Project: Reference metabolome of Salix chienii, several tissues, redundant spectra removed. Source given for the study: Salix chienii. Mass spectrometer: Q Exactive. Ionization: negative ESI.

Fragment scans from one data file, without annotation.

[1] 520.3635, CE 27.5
(61.9883;100)

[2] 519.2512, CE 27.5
(59.0138;29)
(61.9882;40)
(68.9956;65)
(96.9600;24)
(112.9856;100)
(163.0166;13)
(175.9233;11)
(219.9073;11)
(405.2613;24)

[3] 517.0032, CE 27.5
(59.0137;63)
(174.9923;27)
(201.0252;8)
(217.0027;100)
(359.0143;14)
(374.9917;66)

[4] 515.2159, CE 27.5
(96.9600;100)
(177.0190;9)

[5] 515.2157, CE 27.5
(61.9882;4)
(96.9600;100)

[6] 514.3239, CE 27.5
(61.9883;100)

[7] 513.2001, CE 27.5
(88.9880;4)
(96.9601;100)
(98.0194;5)
(145.0294;5)
(263.0743;40)

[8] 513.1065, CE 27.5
(96.9600;100)
(145.0293;7)

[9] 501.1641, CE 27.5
(96.9600;100)

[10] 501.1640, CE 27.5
(96.9600;100)

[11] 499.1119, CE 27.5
(96.9600;100)

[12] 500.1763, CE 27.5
(59.0137;5)
(61.9882;100)
(82.9540;8)
(125.0243;5)

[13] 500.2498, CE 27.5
(61.9882;100)

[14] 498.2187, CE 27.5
(61.9882;100)

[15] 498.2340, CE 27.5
(57.0344;8)
(61.9883;19)
(125.0243;100)
(435.2371;14)

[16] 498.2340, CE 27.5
(59.0137;7)
(61.9882;100)

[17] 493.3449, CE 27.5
(77.0521;5)
(77.9541;5)
(316.8485;5)
(493.3429;100)

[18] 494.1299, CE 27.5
(61.9882;100)
(117.0346;6)
(145.0294;20)
(146.0327;8)

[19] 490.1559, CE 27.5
(61.9882;100)
(284.0322;10)
(285.0373;28)
(286.0432;19)

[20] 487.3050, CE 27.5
(59.0137;2)
(61.9883;4)
(96.9600;33)
(487.3053;100)

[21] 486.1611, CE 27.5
(61.9882;100)

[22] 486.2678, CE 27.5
(88.0403;52)
(337.2168;100)
(338.2200;7)
(486.2681;15)

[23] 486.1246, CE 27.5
(61.9883;100)
(285.0374;9)
(286.0435;10)
(448.0958;14)

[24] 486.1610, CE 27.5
(59.0138;4)
(61.9882;100)
(177.0191;26)
(178.0226;16)

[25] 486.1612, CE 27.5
(61.9882;100)

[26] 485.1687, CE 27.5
(93.0345;5)
(96.9600;100)
(191.0559;6)

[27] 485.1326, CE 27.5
(96.9600;100)

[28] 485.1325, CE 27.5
(96.9600;100)

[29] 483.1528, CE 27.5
(59.0137;4)
(96.9600;100)
(145.0293;5)
(177.0190;24)
(327.0504;6)
(339.0723;6)
(447.0916;7)
(483.1555;4)

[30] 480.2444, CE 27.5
(61.9882;100)

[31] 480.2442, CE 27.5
(61.9882;100)

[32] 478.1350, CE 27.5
(61.9882;100)

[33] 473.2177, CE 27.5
(59.0138;100)

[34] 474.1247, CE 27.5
(59.0137;7)
(61.9882;100)
(148.0529;24)
(163.0763;34)

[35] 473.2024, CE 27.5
(59.0137;100)

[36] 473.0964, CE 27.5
(96.9600;100)

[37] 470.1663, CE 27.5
(61.9882;100)

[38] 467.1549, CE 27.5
(59.0137;9)
(61.9882;4)
(67.0189;12)
(71.0137;9)
(85.0294;10)
(87.0087;19)
(93.0345;91)
(109.0293;4)
(111.0451;13)
(134.0374;13)
(137.0244;9)
(145.0294;7)
(173.0453;53)
(191.0559;100)
(247.1081;5)
(305.1145;10)
(449.1448;19)
(467.1527;58)

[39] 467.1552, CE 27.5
(71.0137;14)
(87.0087;24)
(93.0345;90)
(123.0087;15)
(124.0164;27)
(132.0214;10)
(134.0374;14)
(137.0243;55)
(139.0399;22)
(145.0294;16)
(160.0165;50)
(163.0399;25)
(173.0453;26)
(175.0398;50)
(183.1024;22)
(191.0557;31)
(449.1449;22)
(467.1537;100)

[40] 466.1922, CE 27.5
(61.9883;100)

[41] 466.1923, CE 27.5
(61.9883;100)

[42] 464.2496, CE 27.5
(61.9882;100)

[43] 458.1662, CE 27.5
(59.0137;13)
(61.9882;100)

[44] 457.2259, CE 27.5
(99.9257;5)
(115.9207;100)
(116.9285;5)
(172.9544;5)
(457.2259;6)

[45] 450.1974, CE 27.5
(59.0138;5)
(61.9883;100)

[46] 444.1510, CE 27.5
(59.0138;7)
(61.9883;100)

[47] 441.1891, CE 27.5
(71.0137;6)
(89.0243;7)
(96.9598;16)
(145.0289;6)
(151.9859;5)
(168.0322;5)
(338.1692;5)
(441.1890;100)

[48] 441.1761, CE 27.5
(59.0138;100)
(71.0138;58)
(85.0294;16)
(89.0244;54)
(96.9600;21)
(101.0244;42)
(109.0295;18)
(113.0244;21)
(119.0350;26)
(119.0500;12)
(145.0295;30)
(163.0399;16)
(205.1232;13)
(261.1129;12)
(265.0716;14)
(295.1028;22)
(397.1861;23)
(441.1802;87)

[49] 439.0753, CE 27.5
(96.9601;100)

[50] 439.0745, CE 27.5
(78.9590;10)
(96.9601;100)
(96.9693;21)

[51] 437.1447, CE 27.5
(79.9573;7)
(96.9600;100)
(117.0345;8)
(145.0294;32)
(437.1460;15)

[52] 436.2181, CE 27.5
(61.9882;100)

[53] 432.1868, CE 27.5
(59.0137;8)
(61.9882;100)
(65.0032;5)
(93.0345;8)
(107.0138;12)
(119.0501;35)
(151.0035;40)
(177.0190;6)
(268.0371;12)
(269.0411;27)
(270.0481;8)
(271.0609;96)

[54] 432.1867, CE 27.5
(59.0137;18)
(61.9882;100)
(125.0243;6)
(145.0295;9)
(268.0372;22)
(269.0410;52)
(270.0479;14)

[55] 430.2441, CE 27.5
(59.0137;10)
(61.9882;100)
(96.9600;42)

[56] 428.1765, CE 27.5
(61.9882;100)
(96.9600;4)

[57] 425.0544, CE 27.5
(79.9573;6)
(96.9600;100)
(425.0533;27)

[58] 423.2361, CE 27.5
(59.0138;15)
(61.9882;9)
(84.0217;14)
(95.0501;7)
(97.0295;15)
(97.0658;15)
(171.1025;32)
(193.0846;39)
(193.1230;12)
(215.1051;7)
(225.1489;18)
(243.1592;6)
(264.0973;21)
(279.1219;9)
(341.2327;100)
(342.2361;9)
(363.2099;20)
(423.2358;8)

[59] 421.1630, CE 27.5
(53.9623;5)
(57.0344;7)
(59.0137;14)
(101.0241;7)
(256.9883;4)
(269.9813;5)
(311.1978;5)
(421.1635;100)

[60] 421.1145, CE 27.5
(59.0137;6)
(93.0345;31)
(109.0294;66)
(117.0345;6)
(121.0294;27)
(135.0087;20)
(145.0293;28)
(151.0034;3)
(153.0191;6)
(163.0399;3)
(165.0184;3)
(197.0603;3)
(215.0709;25)
(241.0504;11)
(258.0522;5)
(259.0608;10)
(333.0068;6)
(421.1117;100)

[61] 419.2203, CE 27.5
(59.0136;78)
(61.9883;100)
(84.9468;16)
(96.9599;23)
(136.0545;16)
(142.9437;20)

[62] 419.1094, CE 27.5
(59.0137;18)
(184.0765;16)
(197.0479;13)
(212.0587;27)
(212.0735;11)
(212.1073;12)
(213.0659;17)
(227.0824;50)
(255.0771;41)
(255.1134;21)
(266.0693;26)
(281.0931;28)
(287.1035;58)
(299.1032;43)
(325.0825;67)
(331.0930;100)
(332.0958;10)
(357.1080;10)

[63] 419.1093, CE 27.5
(184.0767;11)
(197.0484;7)
(212.0559;19)
(212.0738;5)
(213.0660;13)
(227.0822;41)
(228.0878;6)
(255.0769;34)
(266.0691;12)
(281.0930;19)
(287.1034;62)
(288.1075;5)
(299.1031;7)
(331.0930;100)
(332.0972;8)
(357.1087;14)
(359.0879;7)
(419.1083;22)

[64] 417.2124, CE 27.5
(59.0137;100)

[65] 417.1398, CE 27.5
(59.0137;43)
(71.0137;19)
(85.0294;6)
(89.0243;21)
(93.0345;38)
(101.0244;11)
(113.0244;9)
(119.0351;7)
(136.0163;7)
(137.0243;100)
(138.0274;5)
(179.0348;25)
(179.0555;6)
(239.0557;18)
(417.1383;99)

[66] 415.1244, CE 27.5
(59.0137;35)
(71.0138;29)
(89.0243;27)
(93.0345;46)
(101.0244;15)
(108.0217;23)
(109.0296;19)
(113.0244;13)
(119.0349;11)
(131.0502;14)
(136.0166;21)
(137.0244;90)
(152.0114;20)
(165.0376;19)
(179.0348;73)
(209.0451;13)
(239.0558;45)
(415.1225;100)

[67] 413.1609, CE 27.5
(96.9600;100)

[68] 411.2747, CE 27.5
(59.0137;100)

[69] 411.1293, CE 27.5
(59.0137;23)
(71.0138;12)
(85.0294;16)
(89.0244;15)
(96.9600;25)
(101.0243;11)
(103.0400;27)
(113.0242;7)
(117.0345;20)
(119.0500;30)
(135.0452;9)
(145.0293;100)
(161.0605;16)
(163.0399;37)
(179.0348;11)
(205.0504;16)
(265.0931;80)
(411.1247;60)

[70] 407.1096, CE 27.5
(59.0138;53)
(71.0137;20)
(89.0244;14)
(101.0243;12)
(109.0293;14)
(147.0814;22)
(153.0191;15)
(227.0385;15)
(243.0411;17)
(259.0721;37)
(271.0721;20)
(287.1035;55)
(291.0988;11)
(313.0826;78)
(331.0934;45)
(347.1700;23)
(375.0828;20)
(407.1049;100)

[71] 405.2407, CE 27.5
(59.0138;100)
(61.9882;66)
(79.9574;20)
(96.9598;53)
(121.0289;25)
(273.7231;16)

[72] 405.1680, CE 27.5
(59.0139;4)
(79.9574;5)
(96.9600;100)
(138.9700;4)
(241.0020;16)
(405.1641;4)

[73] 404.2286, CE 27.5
(61.9883;100)

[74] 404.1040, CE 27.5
(61.9883;100)
